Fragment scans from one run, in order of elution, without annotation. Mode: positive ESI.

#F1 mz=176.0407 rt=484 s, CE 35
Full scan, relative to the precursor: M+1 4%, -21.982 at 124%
{"mass_to_charge": [134.018,86.993,62.981,118.086,176.040,65.059,98.097,86.085],
 "abundance": [100.0,57.9,44.8,18.4,15.5,14.4,13.9,13.8]}

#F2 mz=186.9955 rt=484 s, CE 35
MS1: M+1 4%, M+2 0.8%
{"mass_to_charge": [104.992,40.977,130.069,146.809,82.065,115.098,54.933],
 "abundance": [100.0,2.6,2.3,2.3,2.3,2.3,2.2]}

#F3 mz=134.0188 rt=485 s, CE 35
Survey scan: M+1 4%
{"mass_to_charge": [100.039,58.065,125.876,67.015],
 "abundance": [100.0,98.3,98.3,91.2]}

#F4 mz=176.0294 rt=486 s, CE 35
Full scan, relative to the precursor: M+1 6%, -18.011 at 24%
{"mass_to_charge": [62.981,176.029,86.993,171.790,106.101,151.988,69.929,71.068,54.972,89.043],
 "abundance": [100.0,65.4,54.6,52.2,36.9,34.9,34.6,33.1,32.3,32.2]}

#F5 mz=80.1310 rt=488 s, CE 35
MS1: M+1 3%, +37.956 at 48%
{"mass_to_charge": [62.088,44.046,60.074,61.092,48.074,42.042],
 "abundance": [100.0,36.9,26.0,7.5,5.7,5.6]}

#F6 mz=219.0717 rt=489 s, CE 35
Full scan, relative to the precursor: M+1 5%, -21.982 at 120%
{"mass_to_charge": [62.981,219.071,62.893,157.929,153.029,190.135,62.084,128.135,44.043],
 "abundance": [100.0,74.9,16.5,14.2,12.3,12.3,11.9,11.8,10.8]}

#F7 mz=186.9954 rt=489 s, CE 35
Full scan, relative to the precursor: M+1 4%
{"mass_to_charge": [104.992,55.054,60.887,43.005,127.122,52.930,73.959],
 "abundance": [100.0,4.5,3.8,3.4,3.2,3.0,2.9]}

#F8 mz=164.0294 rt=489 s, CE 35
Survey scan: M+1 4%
{"mass_to_charge": [62.981,120.003,164.029],
 "abundance": [100.0,16.1,4.6]}

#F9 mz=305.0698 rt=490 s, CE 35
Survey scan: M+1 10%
{"mass_to_charge": [164.029,120.003,62.981],
 "abundance": [100.0,30.1,24.0]}

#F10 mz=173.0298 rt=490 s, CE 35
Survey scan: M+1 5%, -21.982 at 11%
{"mass_to_charge": [173.029,86.096,44.049,50.038,50.922],
 "abundance": [100.0,16.4,8.5,7.7,7.4]}

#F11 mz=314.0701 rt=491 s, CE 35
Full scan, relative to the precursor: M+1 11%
{"mass_to_charge": [173.030,164.029],
 "abundance": [100.0,4.4]}

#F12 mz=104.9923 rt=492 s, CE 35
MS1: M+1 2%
{"mass_to_charge": [60.081,58.065,45.033,95.049,44.049,64.015,55.052],
 "abundance": [100.0,88.9,82.5,55.0,47.0,33.3,31.0]}

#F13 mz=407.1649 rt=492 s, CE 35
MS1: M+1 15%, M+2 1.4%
{"mass_to_charge": [151.048],
 "abundance": [100.0]}

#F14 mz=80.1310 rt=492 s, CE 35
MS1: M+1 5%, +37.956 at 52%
{"mass_to_charge": [62.088,44.046,60.074,42.042,61.092,48.074,68.971],
 "abundance": [100.0,32.2,25.5,12.7,7.4,4.9,4.7]}

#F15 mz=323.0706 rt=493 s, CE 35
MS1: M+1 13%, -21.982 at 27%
{"mass_to_charge": [173.030,104.992,57.070],
 "abundance": [100.0,2.7,2.7]}

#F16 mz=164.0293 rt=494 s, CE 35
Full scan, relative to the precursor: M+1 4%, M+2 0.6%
{"mass_to_charge": [62.981,120.003,164.029],
 "abundance": [100.0,17.3,6.3]}

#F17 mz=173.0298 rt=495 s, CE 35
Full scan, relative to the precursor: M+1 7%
{"mass_to_charge": [173.029,86.096,90.035],
 "abundance": [100.0,43.5,19.9]}

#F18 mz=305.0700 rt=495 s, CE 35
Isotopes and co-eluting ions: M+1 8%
{"mass_to_charge": [164.029,120.003,62.982],
 "abundance": [100.0,30.3,23.2]}

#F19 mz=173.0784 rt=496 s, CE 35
{"mass_to_charge": [70.065,98.984,173.078,86.096,86.009,102.975,117.118],
 "abundance": [100.0,85.9,78.0,64.6,35.6,35.5,33.7]}

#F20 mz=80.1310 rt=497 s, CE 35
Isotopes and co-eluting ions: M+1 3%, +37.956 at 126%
{"mass_to_charge": [62.088,44.046,60.074,42.042,61.092,72.992,43.955],
 "abundance": [100.0,35.7,24.4,7.9,5.2,4.8,4.6]}

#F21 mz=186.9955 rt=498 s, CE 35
{"mass_to_charge": [104.992,70.065,118.081,43.938],
 "abundance": [100.0,22.2,15.3,14.9]}

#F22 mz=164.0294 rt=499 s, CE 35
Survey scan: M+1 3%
{"mass_to_charge": [62.981,120.003,164.029,43.018,60.081,146.872,74.023],
 "abundance": [100.0,16.9,7.6,2.8,2.3,2.3,2.2]}

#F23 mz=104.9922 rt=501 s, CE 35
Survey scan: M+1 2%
{"mass_to_charge": [64.015,60.080,58.065,44.049,95.049,45.033,86.075,95.937,58.983],
 "abundance": [100.0,95.2,79.8,62.7,61.2,44.9,33.6,32.5,29.3]}

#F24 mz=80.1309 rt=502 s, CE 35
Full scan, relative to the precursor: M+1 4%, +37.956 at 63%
{"mass_to_charge": [62.088,44.046,60.074,48.075,58.911,42.042],
 "abundance": [100.0,35.5,28.9,6.2,4.9,4.8]}

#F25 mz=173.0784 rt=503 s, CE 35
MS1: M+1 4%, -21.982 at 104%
{"mass_to_charge": [86.096,173.078,75.891,57.003],
 "abundance": [100.0,88.8,36.2,35.6]}

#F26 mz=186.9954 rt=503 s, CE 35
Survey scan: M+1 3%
{"mass_to_charge": [104.992,108.885,86.935,43.997],
 "abundance": [100.0,8.1,7.6,7.0]}

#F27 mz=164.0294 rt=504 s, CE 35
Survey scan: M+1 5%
{"mass_to_charge": [62.981,120.003,164.029,45.033,53.011],
 "abundance": [100.0,14.1,6.1,5.1,4.0]}

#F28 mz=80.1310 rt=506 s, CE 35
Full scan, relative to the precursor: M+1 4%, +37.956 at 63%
{"mass_to_charge": [62.088,44.046,60.074,76.888,42.042],
 "abundance": [100.0,38.9,24.4,6.1,5.6]}

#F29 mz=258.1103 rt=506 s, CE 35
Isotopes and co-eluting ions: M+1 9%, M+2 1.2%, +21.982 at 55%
{"mass_to_charge": [104.107,124.999,86.096,60.081,184.073,98.984,258.109],
 "abundance": [100.0,21.7,20.1,7.0,4.2,3.0,2.2]}

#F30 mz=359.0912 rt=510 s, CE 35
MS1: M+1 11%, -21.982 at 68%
{"mass_to_charge": [191.040,173.030],
 "abundance": [100.0,5.5]}

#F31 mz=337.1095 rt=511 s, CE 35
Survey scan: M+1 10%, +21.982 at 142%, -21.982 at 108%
{"mass_to_charge": [191.040,173.030],
 "abundance": [100.0,7.5]}

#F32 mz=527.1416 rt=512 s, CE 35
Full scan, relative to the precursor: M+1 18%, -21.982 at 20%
{"mass_to_charge": [191.040,359.091,527.142,173.029,381.073],
 "abundance": [100.0,14.1,2.4,2.2,2.0]}

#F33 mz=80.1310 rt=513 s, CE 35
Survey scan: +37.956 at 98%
{"mass_to_charge": [62.088,44.046,60.074,42.042,61.092,72.996,61.931],
 "abundance": [100.0,27.1,22.4,7.7,7.1,5.2,4.4]}

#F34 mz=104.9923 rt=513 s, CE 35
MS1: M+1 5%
{"mass_to_charge": [60.081,95.049,58.065,64.016,44.049,45.033,102.052],
 "abundance": [100.0,79.2,71.1,62.6,60.5,49.7,27.2]}

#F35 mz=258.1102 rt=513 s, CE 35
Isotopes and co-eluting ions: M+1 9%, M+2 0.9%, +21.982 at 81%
{"mass_to_charge": [104.107,124.999,86.096,60.081,184.073,98.984],
 "abundance": [100.0,22.2,20.5,6.9,4.1,3.2]}

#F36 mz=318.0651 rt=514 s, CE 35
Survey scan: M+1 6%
{"mass_to_charge": [191.040,150.014,173.030,62.982,120.003,65.008,100.986],
 "abundance": [100.0,19.4,5.4,3.9,2.3,2.2,2.1]}

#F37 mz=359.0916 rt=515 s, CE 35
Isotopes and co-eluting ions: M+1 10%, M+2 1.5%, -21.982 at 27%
{"mass_to_charge": [191.040,173.029,150.014],
 "abundance": [100.0,5.4,2.2]}

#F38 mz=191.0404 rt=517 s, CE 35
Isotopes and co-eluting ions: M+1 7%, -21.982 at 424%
{"mass_to_charge": [191.040,62.982,45.033,135.044,53.920,44.049,154.939,48.964],
 "abundance": [100.0,68.0,37.2,36.3,28.3,23.2,21.8,21.2]}

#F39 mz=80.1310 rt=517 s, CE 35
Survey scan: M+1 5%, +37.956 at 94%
{"mass_to_charge": [62.088,44.046,60.074,42.042,61.092,59.055],
 "abundance": [100.0,34.1,22.8,8.8,7.9,6.8]}

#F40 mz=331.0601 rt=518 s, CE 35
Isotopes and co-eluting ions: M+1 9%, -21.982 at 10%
{"mass_to_charge": [177.025,159.998,159.014],
 "abundance": [100.0,15.0,6.4]}

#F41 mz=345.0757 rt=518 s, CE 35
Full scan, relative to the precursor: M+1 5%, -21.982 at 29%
{"mass_to_charge": [177.025,191.040,159.998,159.014,62.982,266.327,173.029,213.975,68.944,82.995],
 "abundance": [100.0,85.6,13.5,9.2,3.9,3.8,3.5,3.4,3.2,3.0]}

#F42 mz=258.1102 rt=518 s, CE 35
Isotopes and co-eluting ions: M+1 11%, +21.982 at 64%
{"mass_to_charge": [104.107,124.999,86.096,60.081,184.073,98.984],
 "abundance": [100.0,20.0,19.1,7.4,4.4,2.1]}

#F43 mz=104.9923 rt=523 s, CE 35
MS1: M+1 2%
{"mass_to_charge": [60.081,58.065,45.033,64.016,44.049,77.038,56.946],
 "abundance": [100.0,90.1,73.4,73.3,56.9,33.5,32.4]}

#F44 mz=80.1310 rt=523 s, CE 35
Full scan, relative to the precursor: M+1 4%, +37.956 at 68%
{"mass_to_charge": [62.088,44.046,60.074,61.092,42.042,52.962],
 "abundance": [100.0,33.0,31.6,6.0,5.6,4.3]}

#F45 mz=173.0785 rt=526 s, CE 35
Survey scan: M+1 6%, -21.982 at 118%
{"mass_to_charge": [173.078,86.096,44.924,163.858],
 "abundance": [100.0,55.0,28.3,26.3]}

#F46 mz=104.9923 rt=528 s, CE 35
{"mass_to_charge": [60.080,45.033,44.049,95.049,58.065,64.016,43.022,89.059,54.899,40.919],
 "abundance": [100.0,79.2,78.4,59.8,54.8,50.2,31.5,29.0,28.7,26.0]}

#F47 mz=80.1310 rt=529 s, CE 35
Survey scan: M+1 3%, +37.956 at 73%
{"mass_to_charge": [62.088,44.046,60.074,42.042,61.092],
 "abundance": [100.0,31.4,27.0,7.9,7.7]}

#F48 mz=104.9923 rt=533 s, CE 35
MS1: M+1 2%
{"mass_to_charge": [95.049,44.049,60.081,58.065,64.016,96.911,77.038,58.984,101.878,49.048],
 "abundance": [100.0,93.5,89.3,50.5,40.4,38.6,35.9,32.0,29.8,27.5]}

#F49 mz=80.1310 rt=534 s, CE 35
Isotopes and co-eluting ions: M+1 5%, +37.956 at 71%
{"mass_to_charge": [62.088,44.046,60.074,61.092,48.074,42.042,54.996,47.018],
 "abundance": [100.0,32.6,30.8,9.2,9.2,7.5,6.3,5.8]}

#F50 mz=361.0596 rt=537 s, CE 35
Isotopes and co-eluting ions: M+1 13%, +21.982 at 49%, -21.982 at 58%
{"mass_to_charge": [214.006,170.002,170.986,167.986,192.025,158.986],
 "abundance": [100.0,16.4,2.6,2.0,2.0,2.0]}

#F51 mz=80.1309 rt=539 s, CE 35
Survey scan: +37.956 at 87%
{"mass_to_charge": [62.088,44.046,60.074,42.042,61.092,50.986,45.901],
 "abundance": [100.0,24.4,23.8,8.6,7.0,6.1,5.0]}

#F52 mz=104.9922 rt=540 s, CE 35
{"mass_to_charge": [60.080,64.015,44.049,95.049,51.023,58.065,79.054,45.033,59.018],
 "abundance": [100.0,95.5,93.1,77.6,60.2,57.4,55.0,50.9,46.8]}

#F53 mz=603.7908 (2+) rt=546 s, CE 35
{"mass_to_charge": [645.330,603.790,120.081,574.293,445.251,758.414,646.333,284.087,431.156,302.098],
 "abundance": [100.0,72.6,57.3,43.6,43.5,30.6,22.5,20.5,17.4,15.5]}

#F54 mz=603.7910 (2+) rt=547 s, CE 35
{"mass_to_charge": [120.080,646.332,645.330,574.293,445.250,575.295,759.415,175.118,446.253,169.060],
 "abundance": [100.0,97.6,78.8,49.4,48.5,32.4,30.3,28.7,28.3,24.9]}

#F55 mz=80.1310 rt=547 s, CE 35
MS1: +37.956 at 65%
{"mass_to_charge": [62.088,60.074,44.046,42.042,61.092,48.074,59.045,65.083],
 "abundance": [100.0,35.0,34.4,13.7,8.2,6.8,6.3,6.0]}

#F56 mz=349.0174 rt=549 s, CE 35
{"mass_to_charge": [112.099,199.048,215.032,349.017,233.043,187.001,159.006,169.026,261.038,140.995],
 "abundance": [100.0,85.4,78.2,78.1,63.2,61.6,59.5,56.7,56.6,54.2]}

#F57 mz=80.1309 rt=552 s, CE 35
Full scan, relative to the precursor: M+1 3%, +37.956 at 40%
{"mass_to_charge": [62.088,44.046,60.074,61.092,42.042,40.963],
 "abundance": [100.0,28.0,19.8,11.5,8.8,5.8]}

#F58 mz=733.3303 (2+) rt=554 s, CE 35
{"mass_to_charge": [733.331,645.331,758.415,445.252,574.294,1077.531,905.483,185.056,242.077,187.071],
 "abundance": [100.0,48.7,28.6,28.5,21.3,19.4,19.1,14.3,14.2,12.5]}

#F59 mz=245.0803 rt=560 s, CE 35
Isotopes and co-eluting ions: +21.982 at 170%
{"mass_to_charge": [84.080,130.086,147.112,55.054],
 "abundance": [100.0,35.9,18.8,5.7]}

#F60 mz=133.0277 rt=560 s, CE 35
{"mass_to_charge": [70.065,116.070],
 "abundance": [100.0,8.0]}

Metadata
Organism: Homo sapiens
Acquired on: Thermo Orbitrap Fusion Lumos Tribrid
Study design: Bone marrow serum from leukemia patients 28 days after CD19 CAR T cell therapy was profiled by untargeted metabolomics. The design compares long-term with short-term responders to find immunometabolic determinants of lasting response.
Material: bone marrow serum
Method: HILIC positive
Clinical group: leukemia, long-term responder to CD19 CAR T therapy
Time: day 28 after CAR T infusion
Treatment: CD19 CAR T cell therapy
Data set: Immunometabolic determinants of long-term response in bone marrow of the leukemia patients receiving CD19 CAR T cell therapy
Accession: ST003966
